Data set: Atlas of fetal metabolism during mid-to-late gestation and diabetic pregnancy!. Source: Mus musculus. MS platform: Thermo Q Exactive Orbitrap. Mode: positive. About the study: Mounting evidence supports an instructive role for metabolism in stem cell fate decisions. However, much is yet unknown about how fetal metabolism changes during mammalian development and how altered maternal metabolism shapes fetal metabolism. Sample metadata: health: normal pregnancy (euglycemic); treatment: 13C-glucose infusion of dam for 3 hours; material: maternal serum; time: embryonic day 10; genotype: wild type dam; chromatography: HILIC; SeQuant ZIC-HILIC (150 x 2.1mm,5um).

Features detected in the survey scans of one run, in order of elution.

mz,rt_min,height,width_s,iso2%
380.8961,21.58,4.8e3,101,-
188.0912,21.58,4.7e3,104,-
349.0657,21.58,4.0e3,42,-
183.1373,21.58,3.7e3,63,-
110.0600,21.64,4.0e3,52,-
196.9662,21.70,2.1e4,293,-
216.0470,21.70,2.1e4,260,-
188.1750,21.70,1.5e4,112,-
171.1719,21.70,6.3e3,169,-
154.0856,21.70,3.6e3,25,-
428.2733,21.70,3.5e3,35,-
273.9588,21.76,1.1e5,278,-
253.9661,21.76,5.3e3,221,-
276.9898,21.76,3.8e3,14,-
200.9314,21.82,1.3e4,206,-
240.0469,21.82,1.1e4,286,-
81.0174,21.82,7.3e3,322,-
204.1591,21.82,5.0e3,198,-
251.9771,21.88,4.1e4,267,-
257.9663,21.88,1.2e4,271,-
244.9320,21.88,4.4e3,24,-
174.0003,21.93,4.8e4,260,-
212.1232,21.93,1.1e4,35,-
252.9898,21.93,6.5e3,225,-
96.0237,21.93,5.2e3,80,-
277.9563,21.99,2.2e4,270,-
279.0920,21.99,4.2e3,34,-
250.9931,22.05,7.9e4,257,-
282.9239,22.05,1.1e4,253,-
251.9922,22.05,8.5e3,239,-
205.1176,22.05,5.0e3,125,-
254.0625,22.05,5.0e3,157,-
294.0548,22.05,4.7e3,45,-
284.9190,22.05,4.4e3,49,-
196.1171,22.05,4.0e3,59,-
232.1173,22.05,4.0e3,24,-
453.8799,22.05,3.8e3,17,-
255.2308,22.05,3.5e3,34,-
233.9667,22.11,3.4e4,257,-
212.0106,22.11,3.4e4,38,-
373.9434,22.11,2.3e4,255,-
212.1361,22.11,1.3e4,70,-
174.0127,22.11,1.1e4,221,-
212.0696,22.11,5.8e3,80,-
101.0598,22.11,4.3e3,147,-
355.9079,22.11,4.0e3,52,-
119.0394,22.16,1.4e5,321,-
274.9929,22.16,5.0e4,260,-
173.0163,22.16,4.9e4,239,-
212.1748,22.16,3.9e4,49,-
195.9765,22.16,2.5e4,206,-
156.0022,22.16,1.9e4,243,-
199.9794,22.16,1.6e4,264,-
256.9824,22.16,1.3e4,288,-
352.9697,22.16,1.2e4,239,-
212.0497,22.16,1.2e4,28,-
313.9534,22.16,9.5e3,257,-
260.9420,22.16,8.8e3,228,-
275.9556,22.16,8.3e3,272,-
277.9681,22.16,8.2e3,229,-
572.8239,22.16,7.6e3,232,-
198.0158,22.16,7.0e3,264,-
379.8982,22.16,6.0e3,250,-
271.0891,22.16,6.0e3,150,-
336.9509,22.16,5.6e3,203,-
210.0605,22.16,5.4e3,254,-
466.9259,22.16,5.0e3,167,-
199.0133,22.16,5.0e3,38,-
285.1986,22.16,5.0e3,104,-
415.9120,22.16,4.6e3,69,-
141.0653,22.16,4.4e3,35,-
193.1427,22.16,4.1e3,52,-
197.0162,22.22,1.3e5,282,-
351.9357,22.22,7.8e4,270,-
346.9804,22.22,6.5e4,248,-
195.9822,22.22,5.8e4,286,-
300.9216,22.22,2.2e4,275,-
163.0288,22.22,2.2e4,318,-
294.0238,22.22,1.5e4,264,-
118.0054,22.22,8.3e3,282,-
138.0700,22.22,8.2e3,243,-
334.9595,22.22,8.0e3,232,-
308.9982,22.22,8.0e3,236,-
331.9427,22.22,7.8e3,243,-
338.8931,22.22,7.6e3,254,-
347.9645,22.22,6.9e3,232,-
445.0533,22.22,6.5e3,228,-
511.8996,22.22,6.2e3,221,-
188.0239,22.22,6.0e3,164,-
118.0725,22.22,4.7e3,83,-
390.0109,22.22,4.7e3,136,-
176.9609,22.22,4.6e3,77,-
187.1070,22.22,4.5e3,45,-
191.1271,22.22,4.0e3,58,-
101.0710,22.22,3.9e3,35,-
108.0807,22.22,3.8e3,69,-
212.1298,22.28,3.2e4,41,-
95.0397,22.28,1.5e4,210,-
139.0289,22.28,1.3e4,236,-
274.9583,22.28,1.3e4,268,-
162.0448,22.28,1.2e4,260,-
191.0268,22.28,7.6e3,217,-
244.1166,22.28,6.0e3,301,-
113.0960,22.28,4.2e3,41,-
121.0186,22.34,2.7e4,253,-
84.0447,22.34,5.4e3,325,-
152.0700,22.34,4.8e3,111,-
394.8730,22.34,4.2e3,31,-
176.1274,22.34,4.1e3,48,-
567.9782,22.34,4.0e3,31,-
180.9033,22.34,3.9e3,27,-
216.1224,22.34,3.9e3,58,-
236.1116,22.34,3.7e3,45,-
276.9896,22.34,3.6e3,24,-
212.1774,22.39,3.0e4,17,-
353.9334,22.39,7.7e3,246,-
222.9130,22.39,6.1e3,192,-
129.0655,22.39,5.5e3,322,-
164.0241,22.39,5.3e3,135,-
295.9657,22.39,4.9e3,55,-
117.0657,22.39,4.2e3,31,-
374.9425,22.39,4.2e3,52,-
239.1480,22.45,4.7e3,100,-
198.1116,22.45,4.0e3,24,-
139.9817,22.45,3.7e3,41,-
269.0035,22.51,3.4e4,195,-
224.0746,22.56,5.3e3,94,-
147.1010,22.56,4.5e3,55,-
297.9244,22.56,3.9e3,14,-
198.0964,22.62,1.5e4,276,-
129.0907,22.62,7.3e3,325,-
126.0547,22.62,7.1e3,293,-
145.0490,22.68,4.8e3,121,-
212.0579,22.73,2.9e4,17,-
135.0663,22.73,1.7e4,319,-
126.0523,22.73,1.6e4,275,-
182.0283,22.73,8.1e3,196,-
257.1521,22.79,7.4e4,292,-
256.0578,22.79,5.6e4,295,-
212.1267,22.79,4.8e4,27,-
212.0325,22.79,2.0e4,313,-
166.9744,22.79,1.6e4,310,-
296.0501,22.79,1.6e4,27,-
340.0399,22.79,1.3e4,20,-
173.1279,22.79,1.2e4,276,-
352.9363,22.79,1.1e4,245,-
203.0520,22.79,8.5e3,301,-
194.0974,22.79,7.7e3,14,-
452.8785,22.85,3.0e4,245,-
339.2625,22.85,3.0e4,17,-
318.9373,22.85,2.8e4,27,-
423.2472,22.85,2.2e4,23,-
311.9434,22.85,1.9e4,245,-
460.2672,22.85,1.8e4,17,-
438.3768,22.85,1.7e4,20,-
428.2737,22.85,1.5e4,23,-
130.0496,22.85,1.3e4,222,-
482.4029,22.85,1.3e4,13,-
286.2001,22.85,1.3e4,30,-
287.2207,22.85,1.2e4,26,-
278.9020,22.85,9.0e3,27,-
279.1579,22.90,2.6e5,20,-
432.2362,22.90,1.8e5,17,-
290.2677,22.90,1.7e5,20,-
415.2096,22.90,8.4e4,20,-
295.2368,22.90,7.1e4,20,-
329.0036,22.90,5.0e4,23,-
304.2469,22.90,4.2e4,23,-
288.2520,22.90,3.7e4,17,-
122.0810,22.90,3.4e4,362,-
315.2515,22.90,3.1e4,20,-
406.2206,22.90,3.0e4,23,-
267.2055,22.90,3.0e4,17,-
313.9819,22.90,2.6e4,33,-
350.3251,22.90,2.4e4,17,-
293.2211,22.90,2.2e4,17,-
394.3509,22.90,2.2e4,20,-
297.1585,22.90,2.1e4,20,-
258.2053,22.90,2.1e4,20,-
262.2367,22.90,2.1e4,20,-
310.2362,22.90,2.1e4,13,-
306.2988,22.90,2.1e4,17,-
370.2319,22.90,2.1e4,23,-
316.2832,22.90,2.0e4,17,-
545.9962,22.90,1.9e4,89,-
353.2647,22.90,1.7e4,13,-
310.1998,22.90,1.7e4,20,-
331.0005,22.90,1.7e4,23,-
384.2195,22.90,1.7e4,27,-
174.1483,22.90,1.5e4,27,-
212.0726,22.90,1.5e4,20,-
162.1119,22.90,1.5e4,27,-
227.1996,22.90,1.5e4,20,-
353.2055,22.90,1.4e4,23,-
316.1870,22.90,1.4e4,13,-
299.2569,22.90,1.3e4,17,-
212.0519,22.90,1.3e4,57,-
218.9354,22.90,1.3e4,30,-
408.3666,22.90,1.3e4,13,-
161.0955,22.90,1.2e4,27,-
